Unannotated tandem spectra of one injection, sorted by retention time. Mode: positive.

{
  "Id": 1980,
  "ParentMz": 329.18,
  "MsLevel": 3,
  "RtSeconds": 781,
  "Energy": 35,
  "mzs": [181.1417, 185.0844, 202.9053, 239.0595, 243.1108, 269.2668, 293.2787, 299.0050, 301.2548, 311.2310],
  "intensities": [1968, 2539, 2900, 2905, 2261, 5795, 1640, 3603, 1900, 9999]
}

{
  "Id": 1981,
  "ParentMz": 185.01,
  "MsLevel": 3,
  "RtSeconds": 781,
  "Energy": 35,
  "mzs": [116.1347],
  "intensities": [9999]
}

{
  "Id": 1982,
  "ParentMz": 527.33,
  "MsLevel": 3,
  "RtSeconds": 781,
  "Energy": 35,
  "mzs": [347.1862, 365.2695, 437.1770, 467.2016, 509.1227],
  "intensities": [6308, 9999, 695, 3376, 774]
}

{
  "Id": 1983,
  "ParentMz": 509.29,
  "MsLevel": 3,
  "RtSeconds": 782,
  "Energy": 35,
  "mzs": [347.2140, 348.1938],
  "intensities": [9999, 610]
}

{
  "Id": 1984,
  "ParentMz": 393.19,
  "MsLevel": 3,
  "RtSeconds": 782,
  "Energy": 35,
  "mzs": [199.0563, 231.2028, 232.1276, 244.9800, 260.9552, 305.1117, 347.2549],
  "intensities": [822, 5683, 1846, 1864, 1034, 9272, 9999]
}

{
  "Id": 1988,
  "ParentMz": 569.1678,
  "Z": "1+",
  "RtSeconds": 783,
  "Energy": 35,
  "mzs": [347.2372, 365.2601, 389.1820, 407.2410, 509.2336, 551.2576],
  "intensities": [496, 2368, 9999, 1398, 2232, 4506]
}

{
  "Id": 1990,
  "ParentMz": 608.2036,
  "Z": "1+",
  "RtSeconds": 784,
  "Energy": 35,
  "mzs": [476.1987],
  "intensities": [9999]
}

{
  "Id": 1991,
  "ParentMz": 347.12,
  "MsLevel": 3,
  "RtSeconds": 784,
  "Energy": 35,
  "mzs": [167.1425, 184.9846, 202.9517, 259.1025, 287.1267, 317.1259, 329.2061],
  "intensities": [790, 6181, 1571, 4345, 7236, 2571, 9999]
}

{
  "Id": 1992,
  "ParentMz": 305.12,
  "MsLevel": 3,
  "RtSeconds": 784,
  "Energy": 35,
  "mzs": [184.9828, 245.1734, 287.1624],
  "intensities": [1051, 9999, 1001]
}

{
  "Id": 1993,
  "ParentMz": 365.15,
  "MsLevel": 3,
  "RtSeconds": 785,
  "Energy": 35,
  "mzs": [185.0344, 203.0924, 275.0744, 305.2005, 347.1272],
  "intensities": [4050, 9999, 1837, 6225, 2700]
}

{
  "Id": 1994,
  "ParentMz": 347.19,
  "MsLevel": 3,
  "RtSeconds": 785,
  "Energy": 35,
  "mzs": [185.0049, 329.0988],
  "intensities": [9999, 1907]
}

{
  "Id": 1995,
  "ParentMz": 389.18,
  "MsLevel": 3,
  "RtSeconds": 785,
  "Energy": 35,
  "mzs": [125.0180, 184.9893, 186.1243, 226.9856, 228.0595, 244.9537, 290.0522, 299.3011, 329.1754, 330.0989],
  "intensities": [1205, 5844, 904, 9999, 690, 3195, 2213, 1337, 6313, 594]
}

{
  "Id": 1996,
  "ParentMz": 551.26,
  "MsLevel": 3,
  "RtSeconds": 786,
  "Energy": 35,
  "mzs": [347.2376, 389.1483, 407.1835, 408.2184, 515.5297, 521.3023],
  "intensities": [663, 9999, 5312, 651, 602, 1844]
}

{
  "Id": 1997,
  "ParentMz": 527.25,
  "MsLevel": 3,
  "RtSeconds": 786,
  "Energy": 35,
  "mzs": [347.1838, 365.2551, 437.3806, 467.3381, 509.2668],
  "intensities": [4089, 9999, 522, 1725, 475]
}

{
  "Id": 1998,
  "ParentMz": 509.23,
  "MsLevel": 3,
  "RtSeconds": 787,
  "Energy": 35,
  "mzs": [184.9718, 347.2017, 419.1799],
  "intensities": [489, 9999, 1503]
}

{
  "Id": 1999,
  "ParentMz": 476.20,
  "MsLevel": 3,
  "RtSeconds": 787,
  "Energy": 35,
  "mzs": [151.9451, 194.0513, 278.1536, 296.1176, 314.1140, 458.1807],
  "intensities": [1564, 659, 405, 2491, 9999, 1816]
}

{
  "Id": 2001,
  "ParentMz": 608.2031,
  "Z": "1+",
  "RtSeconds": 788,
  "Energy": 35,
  "mzs": [476.2024],
  "intensities": [9999]
}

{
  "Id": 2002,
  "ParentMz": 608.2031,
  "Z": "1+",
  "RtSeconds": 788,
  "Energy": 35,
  "mzs": [476.1989, 477.2038],
  "intensities": [9999, 823]
}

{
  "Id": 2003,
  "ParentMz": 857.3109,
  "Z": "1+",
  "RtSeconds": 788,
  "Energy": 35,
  "mzs": [630.0395, 685.7231, 693.0822, 694.0666, 721.0538, 731.2516, 737.3327, 789.3288, 792.8943, 840.0180],
  "intensities": [1522, 9999, 2639, 4475, 2522, 1172, 3549, 1941, 1069, 2167]
}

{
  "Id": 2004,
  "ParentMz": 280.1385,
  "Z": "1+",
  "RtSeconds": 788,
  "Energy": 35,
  "mzs": [262.1246],
  "intensities": [9999]
}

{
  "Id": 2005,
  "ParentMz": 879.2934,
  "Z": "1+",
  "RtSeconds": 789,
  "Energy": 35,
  "mzs": [347.2828, 393.1600, 509.2667, 555.3597, 556.4296, 671.3547, 717.3926, 718.4565, 833.3692],
  "intensities": [1232, 558, 4404, 5693, 541, 5117, 9999, 994, 729]
}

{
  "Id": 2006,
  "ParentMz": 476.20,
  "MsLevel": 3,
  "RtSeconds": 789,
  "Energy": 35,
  "mzs": [151.9736, 194.1402, 278.2002, 296.2240, 314.1458, 458.2755],
  "intensities": [1507, 475, 442, 2341, 9999, 1581]
}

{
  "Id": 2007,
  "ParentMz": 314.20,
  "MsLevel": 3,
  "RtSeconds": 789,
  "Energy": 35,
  "mzs": [152.0505, 175.9062, 194.1876, 278.0625, 296.2331],
  "intensities": [9999, 1019, 1244, 818, 4655]
}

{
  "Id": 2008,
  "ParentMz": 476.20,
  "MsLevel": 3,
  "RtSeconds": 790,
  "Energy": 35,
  "mzs": [152.0301, 194.0901, 278.1865, 296.1307, 314.1268, 458.2497],
  "intensities": [1633, 603, 435, 2329, 9999, 1637]
}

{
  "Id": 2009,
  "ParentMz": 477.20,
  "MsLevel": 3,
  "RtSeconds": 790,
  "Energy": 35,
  "mzs": [152.0712, 153.1680, 194.1023, 296.1212, 297.2301, 314.2391, 315.2232, 459.1804],
  "intensities": [2375, 1595, 522, 1466, 3545, 5424, 9999, 4438]
}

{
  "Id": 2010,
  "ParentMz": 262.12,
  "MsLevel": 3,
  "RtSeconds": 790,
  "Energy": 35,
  "mzs": [118.0259, 216.1258, 234.0526, 244.0944],
  "intensities": [554, 3066, 4770, 9999]
}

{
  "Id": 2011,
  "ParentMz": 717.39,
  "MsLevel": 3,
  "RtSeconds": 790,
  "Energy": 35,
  "mzs": [347.2510, 393.2488, 509.3699, 555.2653, 556.1180, 671.4554],
  "intensities": [1606, 2428, 4907, 9999, 497, 502]
}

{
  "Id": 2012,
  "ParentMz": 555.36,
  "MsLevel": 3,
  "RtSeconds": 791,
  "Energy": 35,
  "mzs": [273.1443, 347.2621, 348.1699, 393.2704, 394.2964, 509.3107],
  "intensities": [3845, 9999, 425, 8554, 1841, 1483]
}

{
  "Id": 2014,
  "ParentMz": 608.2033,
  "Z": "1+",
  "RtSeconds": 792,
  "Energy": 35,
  "mzs": [476.1896],
  "intensities": [9999]
}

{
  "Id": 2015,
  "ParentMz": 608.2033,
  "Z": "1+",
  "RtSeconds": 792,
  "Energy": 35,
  "mzs": [476.1835, 477.2466],
  "intensities": [9999, 831]
}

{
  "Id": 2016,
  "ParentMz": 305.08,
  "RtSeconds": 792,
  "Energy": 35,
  "mzs": [114.8524, 156.8988, 194.9881, 211.0436, 212.9801, 243.2023, 255.0308, 259.0869, 261.1267, 287.0839],
  "intensities": [9999, 1699, 3659, 1117, 7748, 585, 870, 614, 959, 6908]
}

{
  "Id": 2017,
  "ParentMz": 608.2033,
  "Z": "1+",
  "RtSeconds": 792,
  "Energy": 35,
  "mzs": [476.1849, 477.2334, 478.2080],
  "intensities": [3149, 9999, 4523]
}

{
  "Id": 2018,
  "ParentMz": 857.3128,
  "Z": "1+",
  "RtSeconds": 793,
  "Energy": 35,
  "mzs": [551.6807, 569.3246, 600.9716, 613.1722, 741.6354, 743.6998, 767.5053, 783.0021, 798.5613, 840.3304],
  "intensities": [3657, 9999, 3584, 4982, 3767, 5732, 5659, 6054, 5663, 5605]
}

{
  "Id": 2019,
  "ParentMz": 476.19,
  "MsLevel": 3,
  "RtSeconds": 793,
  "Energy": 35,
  "mzs": [152.0362, 194.0374, 296.1065, 314.1985, 458.1635],
  "intensities": [1549, 514, 2585, 9999, 1506]
}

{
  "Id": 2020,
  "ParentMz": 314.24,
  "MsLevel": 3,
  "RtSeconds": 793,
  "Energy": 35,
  "mzs": [152.0242, 176.1544, 194.0644, 218.0677, 260.0858, 278.3179, 296.1296],
  "intensities": [9999, 1640, 1449, 928, 2644, 2339, 9716]
}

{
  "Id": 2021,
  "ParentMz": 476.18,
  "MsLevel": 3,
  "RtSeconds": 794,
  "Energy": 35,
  "mzs": [151.9108, 194.1231, 296.1937, 314.1049, 458.2312],
  "intensities": [1049, 564, 2827, 9999, 1521]
}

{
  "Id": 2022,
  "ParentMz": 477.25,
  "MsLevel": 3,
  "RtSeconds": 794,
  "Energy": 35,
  "mzs": [152.0071, 153.0542, 194.1470, 279.1213, 296.1214, 297.2226, 314.1780, 315.2314, 459.2785],
  "intensities": [1435, 1583, 659, 661, 1379, 3540, 5190, 9999, 2612]
}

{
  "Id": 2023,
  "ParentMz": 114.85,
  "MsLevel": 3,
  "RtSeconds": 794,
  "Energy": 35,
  "mzs": [112.8916],
  "intensities": [9999]
}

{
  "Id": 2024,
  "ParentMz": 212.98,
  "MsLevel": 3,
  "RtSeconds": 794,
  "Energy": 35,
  "mzs": [194.9675],
  "intensities": [9999]
}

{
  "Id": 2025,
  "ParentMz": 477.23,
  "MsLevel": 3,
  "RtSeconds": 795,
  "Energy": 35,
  "mzs": [152.0640, 152.9869, 176.0461, 193.9758, 195.1352, 296.1623, 297.0971, 314.1567, 315.1470, 459.2116],
  "intensities": [1538, 887, 420, 807, 730, 1119, 3410, 5063, 9999, 3469]
}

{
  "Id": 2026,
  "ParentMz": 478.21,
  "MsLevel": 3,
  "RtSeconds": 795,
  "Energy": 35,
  "mzs": [148.0051, 151.9767, 194.0809, 296.0991, 297.2342, 298.1229, 314.1858, 315.1607, 316.1193, 460.1506],
  "intensities": [486, 1576, 1084, 1052, 1324, 1218, 6093, 4013, 9999, 2203]
}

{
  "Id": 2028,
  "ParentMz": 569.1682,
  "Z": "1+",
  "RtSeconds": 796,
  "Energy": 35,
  "mzs": [365.2236, 389.2406, 407.1771, 509.2184, 551.3441],
  "intensities": [676, 6210, 9999, 2201, 840]
}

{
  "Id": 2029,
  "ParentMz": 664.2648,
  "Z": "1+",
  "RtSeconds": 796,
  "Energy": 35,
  "mzs": [187.0465, 204.9233, 324.9106, 331.1796, 349.1019, 366.3621, 367.0694, 511.0919, 528.4472, 529.0991],
  "intensities": [1106, 4367, 529, 4726, 9999, 1039, 4453, 6445, 671, 6977]
}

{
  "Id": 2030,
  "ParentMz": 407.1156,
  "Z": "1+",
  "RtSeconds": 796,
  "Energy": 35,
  "mzs": [203.0897, 245.0719, 287.1432, 347.1284, 348.1839, 389.1940],
  "intensities": [1483, 734, 920, 9999, 580, 6874]
}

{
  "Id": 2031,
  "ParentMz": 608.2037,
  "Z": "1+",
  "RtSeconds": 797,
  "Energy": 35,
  "mzs": [476.2321, 477.1576],
  "intensities": [9999, 1113]
}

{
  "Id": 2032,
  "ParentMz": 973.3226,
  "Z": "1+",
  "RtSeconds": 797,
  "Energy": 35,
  "mzs": [307.1964, 324.9029, 486.7814, 571.2982, 630.3787, 631.2727, 648.7214, 757.3733, 810.8475, 936.0225],
  "intensities": [808, 6948, 5878, 724, 9999, 991, 7709, 1864, 1865, 1372]
}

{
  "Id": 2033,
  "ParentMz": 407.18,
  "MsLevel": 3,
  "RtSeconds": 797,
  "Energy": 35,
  "mzs": [203.0260, 227.1144, 245.1409, 287.3425, 347.2376, 389.1814],
  "intensities": [1161, 1104, 951, 927, 9999, 3567]
}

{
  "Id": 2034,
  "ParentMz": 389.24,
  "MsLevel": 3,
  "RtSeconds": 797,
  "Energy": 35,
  "mzs": [185.0213, 203.0750, 227.1156, 259.0926, 287.1431, 329.3289],
  "intensities": [1784, 2531, 9999, 591, 2032, 865]
}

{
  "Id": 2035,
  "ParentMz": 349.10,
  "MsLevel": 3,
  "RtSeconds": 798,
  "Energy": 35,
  "mzs": [144.8993, 172.8953, 186.9703, 243.1885, 252.9935, 271.0115, 283.0873, 295.1154, 313.1893, 331.1579],
  "intensities": [921, 1242, 5019, 485, 843, 9999, 527, 672, 1109, 6030]
}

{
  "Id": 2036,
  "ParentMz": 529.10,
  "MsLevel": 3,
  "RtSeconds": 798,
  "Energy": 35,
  "mzs": [349.1614],
  "intensities": [9999]
}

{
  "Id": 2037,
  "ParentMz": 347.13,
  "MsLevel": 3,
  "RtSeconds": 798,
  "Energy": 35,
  "mzs": [227.0968, 287.1561],
  "intensities": [649, 9999]
}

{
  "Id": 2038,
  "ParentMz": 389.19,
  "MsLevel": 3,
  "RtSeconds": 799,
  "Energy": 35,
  "mzs": [184.9896, 226.9832, 245.2120, 301.0974, 329.1796, 338.0962, 359.0477],
  "intensities": [961, 2496, 9999, 730, 3718, 1343, 6044]
}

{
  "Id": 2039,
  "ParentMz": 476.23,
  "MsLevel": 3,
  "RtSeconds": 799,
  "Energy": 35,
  "mzs": [151.9547, 194.1003, 296.1914, 314.1439, 458.1974],
  "intensities": [1535, 602, 2335, 9999, 1654]
}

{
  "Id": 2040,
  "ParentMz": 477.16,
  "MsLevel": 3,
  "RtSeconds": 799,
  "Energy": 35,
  "mzs": [151.8958, 153.0307, 278.9497, 296.2659, 297.2120, 314.1665, 315.1919, 459.1776],
  "intensities": [938, 716, 454, 1349, 2451, 6274, 9999, 2885]
}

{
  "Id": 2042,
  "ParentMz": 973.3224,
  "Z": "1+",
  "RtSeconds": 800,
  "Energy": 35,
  "mzs": [324.9785, 480.9918, 486.7389, 595.7249, 630.1144, 648.7167, 649.3325, 690.5225, 810.6989, 811.3486],
  "intensities": [3774, 1457, 9999, 1389, 1050, 5195, 3144, 1186, 1102, 2971]
}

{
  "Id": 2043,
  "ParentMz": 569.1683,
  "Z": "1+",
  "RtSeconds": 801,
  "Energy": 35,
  "mzs": [365.2542, 389.1860, 407.1824, 408.2797, 449.2164, 509.2179, 551.2629],
  "intensities": [991, 7182, 9999, 568, 403, 2839, 1780]
}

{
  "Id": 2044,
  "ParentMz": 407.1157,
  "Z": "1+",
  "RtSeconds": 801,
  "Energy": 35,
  "mzs": [203.0440, 226.9730, 245.1323, 287.1390, 347.1541, 389.1544],
  "intensities": [2068, 657, 502, 652, 9999, 5073]
}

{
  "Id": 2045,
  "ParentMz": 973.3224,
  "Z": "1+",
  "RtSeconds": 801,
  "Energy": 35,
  "mzs": [325.0283, 370.0715, 487.2337, 531.5789, 649.1303, 699.8450, 811.2167, 812.3098, 926.3727, 950.4188],
  "intensities": [9999, 5668, 1538, 1915, 7924, 8017, 3335, 7011, 3230, 7948]
}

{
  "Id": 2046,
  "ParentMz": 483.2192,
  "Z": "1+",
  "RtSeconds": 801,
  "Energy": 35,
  "mzs": [241.8841, 366.9997],
  "intensities": [9999, 606]
}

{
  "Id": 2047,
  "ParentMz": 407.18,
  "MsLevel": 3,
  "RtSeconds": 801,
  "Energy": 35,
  "mzs": [203.0693, 227.0622, 287.3091, 317.0723, 347.2021, 348.1050, 389.1727],
  "intensities": [887, 1302, 615, 502, 9999, 1024, 6381]
}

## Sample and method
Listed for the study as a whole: food metagenome, blank sample
MS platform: LTQ-FT (Thermo Fisher Scientific)
This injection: organism: food metagenome; food: Bread
Study: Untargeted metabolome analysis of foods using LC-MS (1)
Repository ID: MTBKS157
